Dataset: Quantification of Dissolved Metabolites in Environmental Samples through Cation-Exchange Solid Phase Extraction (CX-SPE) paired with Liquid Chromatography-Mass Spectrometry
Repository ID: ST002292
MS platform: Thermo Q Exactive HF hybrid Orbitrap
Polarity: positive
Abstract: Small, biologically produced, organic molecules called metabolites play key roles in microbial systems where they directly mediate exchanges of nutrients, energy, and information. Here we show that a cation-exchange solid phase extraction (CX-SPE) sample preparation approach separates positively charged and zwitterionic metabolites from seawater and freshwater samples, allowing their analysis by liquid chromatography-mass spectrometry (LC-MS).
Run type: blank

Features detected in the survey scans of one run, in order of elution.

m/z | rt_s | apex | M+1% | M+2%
244.118 | 183 | 1.5e4 | - | -
366.211 | 184 | 2.2e4 | - | -
61.061 | 184 | 2.2e4 | - | -
109.101 | 184 | 2.1e4 | - | -
100.051 | 184 | 1.8e4 | - | -
152.070 | 184 | 1.7e4 | - | -
275.103 | 184 | 1.4e4 | - | -
164.107 | 185 | 2.1e4 | - | -
200.164 | 185 | 1.6e4 | - | -
170.027 | 185 | 1.4e4 | - | -
289.176 | 185 | 1.4e4 | - | -
148.097 | 186 | 2.6e4 | - | -
355.102 | 186 | 2.6e4 | - | -
136.076 | 186 | 2.1e4 | - | -
227.296 | 186 | 2.0e4 | - | -
354.051 | 186 | 2.0e4 | - | -
141.113 | 186 | 1.8e4 | - | -
240.232 | 186 | 1.7e4 | - | -
101.079 | 186 | 1.5e4 | - | -
170.096 | 186 | 1.4e4 | - | -
257.152 | 187 | 9.4e4 | - | -
124.039 | 187 | 9.0e4 | - | -
680.480 | 187 | 2.8e4 | - | -
316.175 | 187 | 1.9e4 | - | -
175.039 | 188 | 6.2e4 | - | -
217.089 | 188 | 1.9e4 | - | -
131.075 | 189 | 5.3e4 | - | -
216.066 | 189 | 2.7e4 | - | -
226.211 | 189 | 1.5e4 | - | -
217.107 | 190 | 2.2e4 | - | -
141.102 | 190 | 2.1e4 | - | -
256.264 | 190 | 2.1e4 | - | -
215.103 | 190 | 1.9e4 | - | -
202.108 | 190 | 1.8e4 | - | -
314.179 | 190 | 1.8e4 | - | -
298.176 | 191 | 2.4e4 | - | -
251.985 | 191 | 2.0e4 | - | -
422.202 | 191 | 1.7e4 | - | -
82.049 | 191 | 1.5e4 | - | -
421.233 | 192 | 2.1e4 | - | -
341.103 | 193 | 9.1e4 | - | -
484.057 | 193 | 3.2e4 | - | -
174.112 | 193 | 2.2e4 | - | -
246.134 | 193 | 2.0e4 | - | -
234.185 | 193 | 1.8e4 | - | -
82.945 | 193 | 1.8e4 | - | -
358.233 | 193 | 1.7e4 | - | -
191.129 | 193 | 1.6e4 | - | -
251.223 | 193 | 1.6e4 | - | -
242.284 | 193 | 1.6e4 | - | -
185.173 | 193 | 1.5e4 | - | -
170.129 | 193 | 1.4e4 | - | -
141.066 | 194 | 2.2e4 | - | -
340.123 | 194 | 2.2e4 | - | -
245.095 | 194 | 2.0e4 | - | -
218.211 | 194 | 1.8e4 | - | -
398.994 | 194 | 1.8e4 | - | -
153.066 | 194 | 1.7e4 | - | -
202.216 | 194 | 1.4e4 | - | -
371.229 | 195 | 2.0e4 | - | -
94.053 | 195 | 1.9e4 | - | -
289.249 | 195 | 1.8e4 | - | -
182.118 | 195 | 1.7e4 | - | -
134.096 | 195 | 1.6e4 | - | -
105.034 | 195 | 1.5e4 | - | -
345.180 | 195 | 1.5e4 | - | -
464.993 | 195 | 1.4e4 | - | -
717.127 | 195 | 2.6e4 | - | -
394.233 | 195 | 2.2e4 | - | -
216.124 | 195 | 1.7e4 | - | -
474.144 | 196 | 2.6e4 | - | -
308.197 | 196 | 2.1e4 | - | -
344.228 | 196 | 1.9e4 | - | -
316.321 | 196 | 1.8e4 | - | -
157.170 | 196 | 1.6e4 | - | -
286.201 | 196 | 1.5e4 | - | -
155.081 | 197 | 2.7e4 | - | -
318.300 | 197 | 2.3e4 | - | -
403.233 | 197 | 2.1e4 | - | -
245.194 | 197 | 1.5e4 | - | -
319.055 | 198 | 1.7e4 | - | -
283.165 | 198 | 1.4e4 | - | -
269.035 | 199 | 1.0e5 | - | -
101.079 | 199 | 2.1e4 | - | -
255.207 | 199 | 1.9e4 | - | -
100.040 | 199 | 1.3e4 | - | -
126.077 | 200 | 3.2e4 | - | -
255.112 | 200 | 2.7e4 | - | -
695.145 | 200 | 2.1e4 | - | -
140.071 | 200 | 1.9e4 | - | -
178.986 | 200 | 1.9e4 | - | -
67.030 | 200 | 1.9e4 | - | -
233.915 | 200 | 1.7e4 | - | -
86.097 | 200 | 1.4e4 | - | -
406.056 | 201 | 2.2e4 | - | -
352.047 | 201 | 1.6e4 | - | -
294.133 | 202 | 1.8e4 | - | -
224.128 | 202 | 1.5e4 | - | -
183.101 | 202 | 1.3e4 | - | -
257.152 | 203 | 7.6e4 | - | -
371.229 | 203 | 1.8e4 | - | -
151.032 | 203 | 1.8e4 | - | -
335.978 | 203 | 1.7e4 | - | -
88.022 | 203 | 1.6e4 | - | -
358.162 | 203 | 1.5e4 | - | -
127.050 | 204 | 1.7e4 | - | -
288.144 | 205 | 2.6e4 | - | -
227.294 | 205 | 2.1e4 | - | -
371.327 | 205 | 2.1e4 | - | -
247.166 | 207 | 2.3e4 | - | -
108.056 | 207 | 2.3e4 | - | -
150.091 | 207 | 2.0e4 | - | -
251.985 | 207 | 2.0e4 | - | -
159.030 | 207 | 1.8e4 | - | -
61.061 | 207 | 1.7e4 | - | -
200.164 | 207 | 1.6e4 | - | -
94.053 | 207 | 1.6e4 | - | -
150.112 | 208 | 7.4e4 | - | -
96.056 | 208 | 6.5e4 | - | -
112.062 | 208 | 4.8e4 | - | -
144.081 | 208 | 3.4e4 | - | -
227.183 | 208 | 2.2e4 | - | -
153.066 | 208 | 2.2e4 | - | -
212.898 | 208 | 2.0e4 | - | -
226.108 | 208 | 2.0e4 | - | -
421.048 | 208 | 2.0e4 | - | -
135.102 | 208 | 1.9e4 | - | -
218.211 | 208 | 1.9e4 | - | -
152.107 | 208 | 1.6e4 | - | -
70.041 | 209 | 2.1e4 | - | -
152.118 | 209 | 1.6e4 | - | -
190.097 | 209 | 1.6e4 | - | -
345.180 | 209 | 1.5e4 | - | -
310.310 | 209 | 1.5e4 | - | -
82.945 | 210 | 2.0e4 | - | -
479.118 | 210 | 9.5e4 | - | -
97.084 | 210 | 2.8e4 | - | -
134.096 | 210 | 2.4e4 | - | -
245.078 | 210 | 2.1e4 | - | -
315.158 | 210 | 1.7e4 | - | -
130.061 | 210 | 1.6e4 | - | -
550.709 | 211 | 1.7e4 | - | -
445.666 | 212 | 1.8e4 | - | -
164.118 | 213 | 2.4e4 | - | -
234.185 | 213 | 2.4e4 | - | -
370.186 | 213 | 1.9e4 | - | -
245.095 | 213 | 1.6e4 | - | -
110.080 | 213 | 1.6e4 | - | -
281.149 | 214 | 1.8e4 | - | -
352.047 | 214 | 1.7e4 | - | -
135.044 | 214 | 1.4e4 | - | -
170.096 | 214 | 1.4e4 | - | -
170.100 | 215 | 1.0e5 | - | -
151.032 | 215 | 2.3e4 | - | -
613.245 | 215 | 1.9e4 | - | -
150.128 | 215 | 1.5e4 | - | -
126.077 | 216 | 3.4e4 | - | -
140.118 | 216 | 2.1e4 | - | -
319.054 | 216 | 2.0e4 | - | -
82.049 | 216 | 1.9e4 | - | -
135.067 | 216 | 1.8e4 | - | -
403.233 | 216 | 1.8e4 | - | -
708.512 | 216 | 1.8e4 | - | -
430.020 | 216 | 1.8e4 | - | -
422.202 | 216 | 1.7e4 | - | -
156.081 | 216 | 1.3e4 | - | -
169.097 | 217 | 7.0e4 | - | -
663.453 | 217 | 2.3e4 | - | -
183.113 | 217 | 2.0e4 | - | -
180.113 | 217 | 1.9e4 | - | -
294.952 | 218 | 5.6e4 | - | -
302.138 | 218 | 1.9e4 | - | -
316.175 | 218 | 1.9e4 | - | -
140.143 | 218 | 1.8e4 | - | -
158.118 | 218 | 1.8e4 | - | -
216.066 | 218 | 1.7e4 | - | -
286.201 | 218 | 1.6e4 | - | -
89.060 | 219 | 2.5e4 | - | -
227.183 | 219 | 2.2e4 | - | -
382.201 | 219 | 2.1e4 | - | -
149.060 | 219 | 1.6e4 | - | -
152.107 | 219 | 1.6e4 | - | -
127.050 | 219 | 1.5e4 | - | -
154.080 | 220 | 7.8e4 | - | -
108.045 | 220 | 2.4e4 | - | -
111.081 | 220 | 1.9e4 | - | -
198.112 | 220 | 1.5e4 | - | -
193.159 | 220 | 1.3e4 | - | -
172.091 | 221 | 9.7e4 | - | -
240.142 | 221 | 2.2e4 | - | -
164.093 | 221 | 2.1e4 | - | -
182.118 | 221 | 1.8e4 | - | -
67.030 | 221 | 1.6e4 | - | -
217.089 | 221 | 1.6e4 | - | -
215.103 | 221 | 1.3e4 | - | -
91.042 | 222 | 2.5e4 | - | -
176.001 | 223 | 3.6e4 | - | -
261.121 | 223 | 2.2e4 | - | -
245.095 | 223 | 1.8e4 | - | -
163.050 | 223 | 1.8e4 | - | -
173.100 | 224 | 6.2e4 | - | -
251.991 | 224 | 6.2e4 | - | -
257.165 | 224 | 3.5e4 | - | -
410.183 | 224 | 2.0e4 | - | -
108.081 | 224 | 1.8e4 | - | -
277.154 | 224 | 1.3e4 | - | -
358.233 | 225 | 2.0e4 | - | -
82.053 | 225 | 1.5e4 | - | -
82.049 | 225 | 1.4e4 | - | -
126.055 | 226 | 2.8e4 | - | -
105.034 | 226 | 1.8e4 | - | -
212.164 | 226 | 1.8e4 | - | -
230.118 | 226 | 1.7e4 | - | -
135.102 | 226 | 1.6e4 | - | -
412.992 | 226 | 1.4e4 | - | -
286.201 | 226 | 1.3e4 | - | -
179.118 | 226 | 2.1e4 | - | -
406.056 | 226 | 2.0e4 | - | -
399.347 | 226 | 1.9e4 | - | -
352.047 | 226 | 1.8e4 | - | -
233.112 | 226 | 1.7e4 | - | -
119.086 | 226 | 1.7e4 | - | -
94.053 | 226 | 1.5e4 | - | -
281.149 | 226 | 1.5e4 | - | -
82.945 | 227 | 2.0e4 | - | -
358.162 | 227 | 1.4e4 | - | -
421.049 | 227 | 1.3e4 | - | -
223.977 | 228 | 6.3e4 | - | -
128.071 | 228 | 3.7e4 | - | -
172.097 | 228 | 1.5e4 | - | -
312.275 | 229 | 4.6e4 | - | -
200.071 | 229 | 4.6e4 | - | -
366.211 | 229 | 2.7e4 | - | -
207.124 | 229 | 2.4e4 | - | -
227.284 | 229 | 2.2e4 | - | -
370.233 | 229 | 2.1e4 | - | -
163.086 | 229 | 1.9e4 | - | -
131.082 | 229 | 1.7e4 | - | -
439.211 | 229 | 1.7e4 | - | -
695.144 | 229 | 1.7e4 | - | -
159.030 | 229 | 1.5e4 | - | -
261.121 | 230 | 2.3e4 | - | -
308.197 | 230 | 2.2e4 | - | -
424.104 | 231 | 2.9e4 | - | -
175.098 | 231 | 2.7e4 | - | -
381.109 | 231 | 2.4e4 | - | -
536.165 | 231 | 2.2e4 | - | -
371.327 | 231 | 2.0e4 | - | -
61.061 | 231 | 1.8e4 | - | -
138.055 | 231 | 1.5e4 | - | -
115.095 | 231 | 1.5e4 | - | -
193.159 | 231 | 1.5e4 | - | -
282.030 | 232 | 6.8e4 | - | -
80.948 | 232 | 5.4e4 | - | -
391.189 | 232 | 2.5e4 | - | -
255.207 | 232 | 2.2e4 | - | -
88.022 | 232 | 2.0e4 | - | -
319.054 | 232 | 1.9e4 | - | -
422.202 | 232 | 1.7e4 | - | -
140.959 | 232 | 1.6e4 | - | -
244.264 | 233 | 3.4e4 | - | -
164.038 | 233 | 3.4e4 | - | -
268.154 | 233 | 2.6e4 | - | -
167.118 | 233 | 2.3e4 | - | -
246.133 | 233 | 1.9e4 | - | -
452.321 | 233 | 1.9e4 | - | -
401.207 | 233 | 1.9e4 | - | -
366.051 | 233 | 1.8e4 | - | -
132.102 | 234 | 9.4e4 | - | -
97.040 | 234 | 7.4e4 | - | -
102.055 | 234 | 3.5e4 | - | -
209.128 | 234 | 2.3e4 | - | -
173.092 | 234 | 2.3e4 | - | -
335.978 | 234 | 2.2e4 | - | -
78.956 | 234 | 2.1e4 | - | -
403.233 | 234 | 2.0e4 | - | -
245.078 | 234 | 2.0e4 | - | -
158.081 | 234 | 1.9e4 | - | -
310.045 | 235 | 1.1e5 | - | -
315.300 | 235 | 3.8e4 | - | -
474.144 | 235 | 3.5e4 | - | -
506.039 | 235 | 2.6e4 | - | -
256.263 | 235 | 2.5e4 | - | -
258.279 | 235 | 2.2e4 | - | -
105.034 | 235 | 1.9e4 | - | -
86.097 | 235 | 1.9e4 | - | -
217.089 | 235 | 1.7e4 | - | -
340.348 | 235 | 1.6e4 | - | -
121.040 | 235 | 1.6e4 | - | -
240.232 | 235 | 1.6e4 | - | -
230.248 | 236 | 1.0e5 | - | -
98.060 | 236 | 9.5e4 | - | -
145.097 | 236 | 3.8e4 | - | -
258.170 | 236 | 3.2e4 | - | -
445.667 | 236 | 2.7e4 | - | -
147.055 | 236 | 2.4e4 | - | -
314.179 | 236 | 2.1e4 | - | -
226.211 | 236 | 1.9e4 | - | -
398.264 | 236 | 1.8e4 | - | -
339.264 | 237 | 2.8e4 | - | -
217.107 | 237 | 2.2e4 | - | -
212.899 | 237 | 2.0e4 | - | -
164.107 | 237 | 2.0e4 | - | -
124.112 | 237 | 1.6e4 | - | -
99.068 | 238 | 2.0e4 | - | -
304.176 | 238 | 1.9e4 | - | -
96.058 | 238 | 1.8e4 | - | -
108.081 | 238 | 1.7e4 | - | -
101.079 | 238 | 1.6e4 | - | -
225.123 | 238 | 1.6e4 | - | -
191.129 | 238 | 1.6e4 | - | -
146.118 | 238 | 1.5e4 | - | -
257.151 | 239 | 8.0e4 | - | -
158.096 | 239 | 2.8e4 | - | -
127.050 | 239 | 2.3e4 | - | -
210.185 | 239 | 2.2e4 | - | -
149.060 | 239 | 1.8e4 | - | -
157.170 | 239 | 1.6e4 | - | -
101.108 | 240 | 1.9e4 | - | -
230.118 | 240 | 1.9e4 | - | -
352.321 | 240 | 1.7e4 | - | -
288.144 | 240 | 1.5e4 | - | -
141.113 | 241 | 2.1e4 | - | -
119.086 | 241 | 1.6e4 | - | -
67.030 | 242 | 2.1e4 | - | -
61.048 | 242 | 2.7e4 | - | -
61.061 | 242 | 2.1e4 | - | -
82.049 | 242 | 1.7e4 | - | -
368.600 | 242 | 1.7e4 | - | -
273.146 | 242 | 1.6e4 | - | -
152.118 | 242 | 1.6e4 | - | -
214.180 | 242 | 1.5e4 | - | -
113.084 | 242 | 1.3e4 | - | -
158.118 | 243 | 1.9e4 | - | -
281.149 | 243 | 1.8e4 | - | -
138.055 | 243 | 1.6e4 | - | -
152.070 | 243 | 1.3e4 | - | -
313.996 | 244 | 5.2e4 | - | -
161.005 | 244 | 2.7e4 | - | -
416.214 | 244 | 2.2e4 | - | -
89.060 | 244 | 2.1e4 | - | -
141.066 | 244 | 2.0e4 | - | -
164.136 | 244 | 1.9e4 | - | -
369.101 | 245 | 2.6e4 | - | -
383.134 | 245 | 2.4e4 | - | -
299.160 | 245 | 2.0e4 | - | -
144.081 | 245 | 1.8e4 | - | -
211.296 | 246 | 2.4e4 | - | -
209.013 | 246 | 1.5e4 | - | -
181.108 | 246 | 1.5e4 | - | -
190.097 | 246 | 1.3e4 | - | -
172.097 | 247 | 2.2e4 | - | -
178.986 | 247 | 2.0e4 | - | -
240.142 | 247 | 1.9e4 | - | -
163.086 | 247 | 1.6e4 | - | -
163.050 | 248 | 2.1e4 | - | -
358.234 | 248 | 1.7e4 | - | -
111.081 | 248 | 1.6e4 | - | -
245.149 | 248 | 1.6e4 | - | -
242.284 | 248 | 1.4e4 | - | -
506.205 | 249 | 2.7e4 | - | -
182.118 | 249 | 2.1e4 | - | -
370.186 | 249 | 2.1e4 | - | -
399.347 | 249 | 1.9e4 | - | -
216.066 | 249 | 1.8e4 | - | -
130.061 | 249 | 1.7e4 | - | -
439.211 | 249 | 1.7e4 | - | -
189.019 | 249 | 1.5e4 | - | -
382.201 | 250 | 2.6e4 | - | -
154.086 | 250 | 2.3e4 | - | -
140.118 | 250 | 2.2e4 | - | -
717.127 | 250 | 2.1e4 | - | -
85.040 | 250 | 2.0e4 | - | -
170.096 | 250 | 1.7e4 | - | -
335.978 | 250 | 1.5e4 | - | -
176.118 | 250 | 1.5e4 | - | -
257.151 | 251 | 8.6e4 | - | -
505.120 | 251 | 2.9e4 | - | -
695.145 | 251 | 2.2e4 | - | -
105.034 | 251 | 2.1e4 | - | -
164.118 | 251 | 1.9e4 | - | -
246.134 | 251 | 1.8e4 | - | -
215.103 | 251 | 1.8e4 | - | -
156.138 | 251 | 1.5e4 | - | -
308.197 | 251 | 1.4e4 | - | -
298.176 | 252 | 2.3e4 | - | -
445.666 | 252 | 2.2e4 | - | -
251.985 | 252 | 2.0e4 | - | -
420.331 | 252 | 1.5e4 | - | -
245.095 | 253 | 1.9e4 | - | -
150.091 | 253 | 1.9e4 | - | -
312.040 | 253 | 1.7e4 | - | -
540.535 | 254 | 2.5e4 | - | -
493.327 | 254 | 2.2e4 | - | -
132.056 | 254 | 2.2e4 | - | -
121.076 | 254 | 2.1e4 | - | -
102.055 | 254 | 2.0e4 | - | -
252.138 | 254 | 2.0e4 | - | -
401.207 | 254 | 1.7e4 | - | -
209.013 | 254 | 1.6e4 | - | -
